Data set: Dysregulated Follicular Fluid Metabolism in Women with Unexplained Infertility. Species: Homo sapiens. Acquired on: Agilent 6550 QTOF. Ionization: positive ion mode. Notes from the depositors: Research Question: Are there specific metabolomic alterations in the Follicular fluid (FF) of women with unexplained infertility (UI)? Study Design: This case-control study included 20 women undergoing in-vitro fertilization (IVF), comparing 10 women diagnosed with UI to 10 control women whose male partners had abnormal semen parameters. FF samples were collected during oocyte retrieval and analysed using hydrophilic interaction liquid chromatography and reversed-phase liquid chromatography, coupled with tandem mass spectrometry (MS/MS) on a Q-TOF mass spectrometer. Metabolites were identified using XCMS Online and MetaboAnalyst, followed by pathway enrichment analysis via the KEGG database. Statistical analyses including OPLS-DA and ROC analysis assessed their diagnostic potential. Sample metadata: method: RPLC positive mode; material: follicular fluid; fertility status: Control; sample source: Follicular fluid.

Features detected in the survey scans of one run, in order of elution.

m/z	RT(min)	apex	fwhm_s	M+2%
309.3241	13.99	2.9e3	258	-
551.6274	13.99	2.2e3	141	-
687.5532	13.99	2.1e3	33	-
159.1560	14.05	4.4e3	294	-
648.3909	14.05	3.7e3	271	-
554.4587	14.05	2.3e3	192	-
784.7193	14.05	2.2e3	209	-
416.2171	14.05	2.1e3	98	-
992.9490	14.05	2.1e3	144	-
254.2458	14.05	1.9e3	55	-
781.7057	14.12	3.1e3	257	-
590.4210	14.12	2.4e3	250	-
544.3368	14.12	2.1e3	38	-
560.4089	14.12	2.1e3	37	-
438.3736	14.12	2.0e3	212	-
340.2382	14.12	1.9e3	33	-
239.1044	14.18	1.1e4	126	-
784.6603	14.18	8.7e3	273	-
798.6754	14.18	4.8e3	266	-
755.6886	14.18	2.3e3	221	-
574.4250	14.18	2.2e3	220	-
961.8922	14.18	2.0e3	94	-
308.2054	14.18	2.0e3	24	-
546.4549	14.18	1.9e3	77	-
284.2046	14.26	5.1e3	269	-
793.7047	14.26	3.1e3	253	-
510.4331	14.31	3.3e3	269	-
532.3785	14.31	2.7e3	216	-
840.7218	14.40	5.1e3	272	-
807.7203	14.40	4.1e3	261	-
261.1298	14.40	3.6e3	258	-
378.3550	14.40	2.6e3	251	-
179.1055	14.40	2.2e3	87	-
163.0376	14.40	2.1e3	61	-
742.6159	14.46	8.3e3	273	-
116.1064	14.46	4.1e3	271	-
702.5805	14.46	2.4e3	199	-
347.1196	14.46	2.2e3	30	-
209.1521	14.46	2.0e3	172	-
352.3185	14.46	2.0e3	49	-
329.1559	14.46	1.9e3	94	-
588.5486	14.46	1.7e3	33	-
466.4056	14.54	4.0e3	268	-
771.6477	14.54	3.6e3	258	-
946.8639	14.60	2.6e3	217	-
728.5992	14.67	7.0e3	273	-
327.2041	14.67	5.6e3	291	-
978.8264	14.67	2.3e3	182	-
476.3017	14.67	1.9e3	78	-
630.5528	14.67	1.7e3	49	-
868.7485	14.73	2.5e3	247	-
885.7572	14.73	2.2e3	217	-
644.4966	14.81	2.5e3	250	-
678.4684	14.81	2.0e3	180	-
128.1054	14.87	4.2e3	264	-
826.7045	14.87	3.3e3	266	-
715.5861	14.87	3.1e3	249	-
467.4087	14.87	1.9e3	133	-
654.6070	14.87	1.9e3	69	-
343.2574	14.87	1.8e3	28	-
756.6304	14.94	7.3e3	273	-
372.2559	14.94	3.8e3	269	-
729.6013	14.94	3.8e3	262	-
746.5700	14.94	2.5e3	252	-
652.6623	14.94	2.4e3	191	-
941.8203	14.94	2.3e3	198	-
614.4803	14.94	2.2e3	199	-
923.8750	14.94	2.1e3	66	-
706.4329	14.94	2.0e3	50	-
974.7961	14.94	1.9e3	111	-
640.6552	14.94	1.9e3	50	-
612.6257	15.00	6.0e3	266	-
422.3807	15.00	4.2e3	265	-
694.4898	15.00	2.5e3	241	-
600.4649	15.00	2.3e3	249	-
723.5229	15.00	2.3e3	202	-
397.1812	15.00	2.1e3	49	-
660.4673	15.00	2.0e3	46	-
193.1207	15.08	2.6e3	276	-
193.1577	15.14	2.1e3	33	-
239.1472	15.22	3.7e3	271	-
312.3591	15.22	2.0e3	34	-
113.0832	15.22	2.0e3	38	-
338.2274	15.22	1.8e3	50	-
361.3244	15.28	2.0e3	47	-
327.2984	15.36	2.2e3	83	-
622.6137	15.36	2.1e3	127	-
443.3324	15.41	2.2e3	112	-
640.6553	15.41	1.9e3	50	-
305.1554	15.50	3.2e3	261	-
604.4355	15.50	2.1e3	195	-
512.4127	15.56	2.7e3	258	-
822.4624	15.56	2.4e3	235	-
326.2215	15.56	2.2e3	159	-
923.8751	15.56	1.7e3	34	-
634.4469	15.64	2.5e3	258	-
632.4325	15.64	2.4e3	204	-
858.6628	15.64	2.3e3	214	-
249.1833	15.70	9.4e3	273	-
700.5676	15.70	5.0e3	279	-
164.9285	15.70	2.7e3	232	-
938.8095	15.70	2.3e3	146	-
462.2766	15.70	2.1e3	33	-
347.1198	15.70	2.0e3	78	-
311.2307	15.77	1.1e4	293	-
584.5945	15.77	5.4e3	262	-
618.4507	15.77	2.0e3	100	-
576.4673	15.77	2.0e3	68	-
113.1317	15.77	1.7e3	34	-
165.1262	15.83	2.8e3	254	-
614.5308	15.83	2.2e3	64	-
485.3557	15.83	2.0e3	58	-
722.5184	15.92	4.3e3	245	-
149.0951	15.92	4.0e3	245	-
706.4339	15.92	1.9e3	50	-
660.4665	15.92	1.9e3	60	-
596.6034	15.98	1.1e4	250	-
714.5835	15.98	6.8e3	278	-
416.2821	15.98	2.9e3	243	-
312.2340	15.98	2.8e3	270	-
961.8915	15.98	1.8e3	50	-
281.2931	16.05	6.3e3	325	-
698.6232	16.05	3.5e3	266	-
658.5146	16.05	2.6e3	252	-
328.2105	16.05	2.4e3	42	-
648.4620	16.05	2.2e3	196	-
349.1807	16.05	2.2e3	141	-
468.3865	16.05	2.2e3	76	-
397.1809	16.05	2.0e3	50	-
355.2816	16.05	1.8e3	90	-
836.6889	16.05	1.7e3	33	-
743.6186	16.11	4.0e3	249	-
250.0850	16.11	2.1e3	80	-
576.4051	16.11	1.9e3	48	-
618.4174	16.11	1.9e3	51	-
235.1313	16.20	4.9e3	293	-
866.7381	16.20	3.2e3	233	-
283.1734	16.20	2.4e3	258	-
620.4320	16.20	2.3e3	250	-
752.6698	16.20	2.0e3	58	-
717.5319	16.20	1.9e3	126	-
624.6343	16.25	7.5e3	254	-
770.6448	16.25	6.1e3	275	-
556.4384	16.25	2.7e3	261	-
702.5219	16.25	2.2e3	208	-
308.2053	16.25	2.0e3	85	-
646.4492	16.25	1.9e3	64	-
297.1938	16.33	6.0e3	282	-
313.1889	16.33	2.8e3	252	-
409.3708	16.33	2.0e3	37	-
199.9753	16.39	2.0e3	39	-
462.2760	16.39	2.0e3	31	-
688.5093	16.39	1.9e3	48	-
340.2374	16.39	1.7e3	17	-
625.6375	16.48	3.6e3	229	-
468.2964	16.48	3.4e3	34	-
513.3539	16.48	3.0e3	23	-
475.2927	16.48	2.7e3	235	-
343.2572	16.48	2.1e3	77	-
179.1417	16.48	2.1e3	67	-
141.0304	16.48	2.1e3	94	-
547.3971	16.48	2.0e3	29	-
329.1557	16.48	1.9e3	37	-
476.3015	16.48	1.7e3	65	-
193.1573	16.48	1.7e3	48	-
434.2718	16.53	1.1e4	289	-
408.3651	16.53	8.4e3	250	-
364.3394	16.53	7.3e3	26	-
492.3129	16.53	6.5e3	291	-
452.3909	16.53	6.3e3	272	-
496.4171	16.53	4.9e3	279	-
436.3944	16.53	4.9e3	268	-
597.6064	16.53	4.2e3	252	-
392.3704	16.53	4.0e3	247	-
686.5512	16.53	4.0e3	262	-
540.4429	16.53	3.9e3	268	-
506.3306	16.53	3.8e3	291	-
716.5309	16.53	3.8e3	257	-
480.4213	16.53	3.8e3	261	-
584.4687	16.53	3.6e3	272	-
512.4995	16.53	2.8e3	261	-
320.3108	16.53	2.8e3	18	-
534.3648	16.53	2.4e3	45	-
352.3183	16.53	2.2e3	85	-
377.2595	16.53	2.2e3	56	-
560.4086	16.53	2.1e3	48	-
163.0377	16.53	2.0e3	65	-
604.4011	16.53	1.7e3	22	-
416.2174	16.53	1.7e3	36	-
329.2347	16.53	1.6e3	27	-
298.2008	16.62	9.6e3	269	-
575.0932	16.62	4.7e3	271	-
450.3549	16.62	4.0e3	265	-
478.3858	16.62	3.6e3	265	-
558.2872	16.62	3.1e3	290	-
338.2284	16.62	2.5e3	44	-
518.3998	16.62	2.5e3	18	-
532.4106	16.62	2.5e3	216	-
551.6275	16.62	2.4e3	20	-
474.2841	16.62	2.4e3	200	-
